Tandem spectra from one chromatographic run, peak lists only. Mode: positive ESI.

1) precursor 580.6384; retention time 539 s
TOP | 580.6385
MID | 268.2870	296.3197	297.3235	324.3530	352.3861	562.6290	578.6597
LOW | 325.3558	563.6294

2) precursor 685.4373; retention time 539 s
TOP | 685.4351
MID | 282.2674
LOW | 181.0617	300.2708	547.3856	666.6404	667.6418	682.2783	683.4296	683.6262

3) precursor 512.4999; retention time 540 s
TOP | 256.2498	283.2507	512.5023
MID | 88.0457	209.0623	228.2160	257.2515	274.2569	284.2570	311.2853

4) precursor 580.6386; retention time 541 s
TOP | 580.6382
MID | 268.2861	296.3199	324.3534	352.3844	562.6273	578.6589
LOW | 297.3238	325.3566	563.6312

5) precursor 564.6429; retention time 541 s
TOP | 564.6428
LOW | 282.2979	283.2493	284.2839	310.3383	311.2809	312.3165	312.3493	561.3931	562.6164

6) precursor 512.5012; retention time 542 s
TOP | 256.2504	283.2520	512.5030
MID | 123.0154	228.2150	257.2527	267.1035	274.2650	284.2544	509.2694

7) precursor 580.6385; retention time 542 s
TOP | 580.6382
MID | 268.2869	296.3203	324.3530	352.3857	562.6268	578.6589
LOW | 297.3234	325.3566	563.6304

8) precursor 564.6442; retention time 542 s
TOP | 564.6428
LOW | 284.2803	284.3123	311.2847	312.3536	548.6141	561.3973	562.5406	562.5907	562.6286

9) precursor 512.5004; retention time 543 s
TOP | 256.2487	283.2521	512.5030
MID | 123.0164	228.2152	257.2529	274.2619	277.1349	284.2547	311.2788

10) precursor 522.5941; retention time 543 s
TOP | 522.5941
MID | 268.2854
LOW | 179.0468	223.0532	237.0952	270.3054	296.3199	462.2139	520.5457

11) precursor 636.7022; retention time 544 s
TOP | 636.7017
MID | 311.2792	324.3523	352.3834	353.3936	356.3831	618.6867	634.6806
LOW | 283.2523	634.4221

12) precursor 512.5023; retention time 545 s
TOP | 256.2505	283.2509	512.5010
MID | 209.0613	257.2534	274.2576	284.2530	311.2832	509.2576	510.5010

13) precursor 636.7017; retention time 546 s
TOP | 636.7015
MID | 324.3528	352.3846	618.6902	634.6852
LOW | 325.3520	328.3467	353.3932	634.1536	635.1470

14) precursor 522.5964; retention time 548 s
TOP | 522.5940
MID | 296.3176
LOW | 190.8819	233.0997	268.2870	270.3020	279.1454	519.2554

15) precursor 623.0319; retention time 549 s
TOP | 540.0034	623.0314
HIGH | 477.9855	558.0146
MID | 393.9630	415.9677	455.9817	475.9911	541.0065	620.7072

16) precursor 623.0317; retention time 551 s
TOP | 540.0040	623.0308
HIGH | 477.9854	558.0147
MID | 393.9636	413.9695	415.9670	455.9832	475.9888	620.7084

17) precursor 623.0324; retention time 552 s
TOP | 540.0027	623.0319
HIGH | 477.9844	558.0159
MID | 393.9633	413.9714	415.9667	455.9821	475.9884	541.0049

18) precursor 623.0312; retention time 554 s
TOP | 540.0045	623.0314
HIGH | 477.9865	558.0151
MID | 393.9639	413.9691	415.9646	455.9815	475.9902	541.0080

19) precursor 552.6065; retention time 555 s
TOP | 296.3199	552.6066
MID | 297.3234	300.3149	534.5963
LOW | 282.3037	298.3260	324.3519	535.5982	550.6276

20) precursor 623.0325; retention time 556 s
TOP | 540.0037	623.0317
HIGH | 477.9850	558.0146
MID | 331.9440	393.9646	413.9704	415.9680	455.9837	475.9898

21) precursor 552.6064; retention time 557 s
TOP | 552.6069
HIGH | 296.3199
MID | 297.3239	534.5951
LOW | 268.0481	268.2844	282.3040	300.3153	535.6011	550.6241

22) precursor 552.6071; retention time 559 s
TOP | 552.6066
HIGH | 296.3200
MID | 297.3243	300.3149	534.5950
LOW | 268.2852	282.3042	301.3222	535.5996	550.6266

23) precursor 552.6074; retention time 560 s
TOP | 552.6069
HIGH | 296.3203
MID | 297.3246	534.5996
LOW | 268.2874	282.3078	300.3155	301.3195	535.5987	550.6296

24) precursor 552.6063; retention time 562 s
TOP | 552.6063
HIGH | 296.3199
MID | 297.3252	534.5916
LOW | 268.2893	300.3134	535.6011	550.6293

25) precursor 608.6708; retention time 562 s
TOP | 608.6700
MID | 296.3199	297.3251	352.3871	353.3871	590.6597
LOW | 200.9334

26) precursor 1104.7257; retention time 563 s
TOP | 682.6363
HIGH | 683.6401
MID | 282.2642	664.6232	684.6414
LOW | 300.2777	665.6315	680.6176	681.6684	685.6482

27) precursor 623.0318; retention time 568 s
TOP | 540.0038	623.0315
HIGH | 477.9853	558.0148
MID | 331.9445	393.9644	413.9714	415.9669	455.9827	475.9896

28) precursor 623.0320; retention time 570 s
TOP | 540.0045	623.0320
HIGH | 477.9858	558.0148
MID | 331.9438	393.9634	413.9720	415.9692	455.9830	475.9890

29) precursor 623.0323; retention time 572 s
TOP | 540.0042	623.0317
HIGH | 477.9862	558.0146
MID | 393.9652	413.9718	415.9684	455.9834	475.9908	541.0063

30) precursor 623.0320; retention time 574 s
TOP | 540.0042	623.0320
HIGH | 477.9856	558.0154
MID | 393.9639	413.9706	415.9669	455.9843	475.9901	541.0071

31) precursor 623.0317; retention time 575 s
TOP | 540.0045	623.0317
HIGH | 477.9860	558.0156
MID | 331.9445	393.9633	413.9699	415.9672	455.9827	475.9890

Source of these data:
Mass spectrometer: impact HD
Sample: run type: blank
Title: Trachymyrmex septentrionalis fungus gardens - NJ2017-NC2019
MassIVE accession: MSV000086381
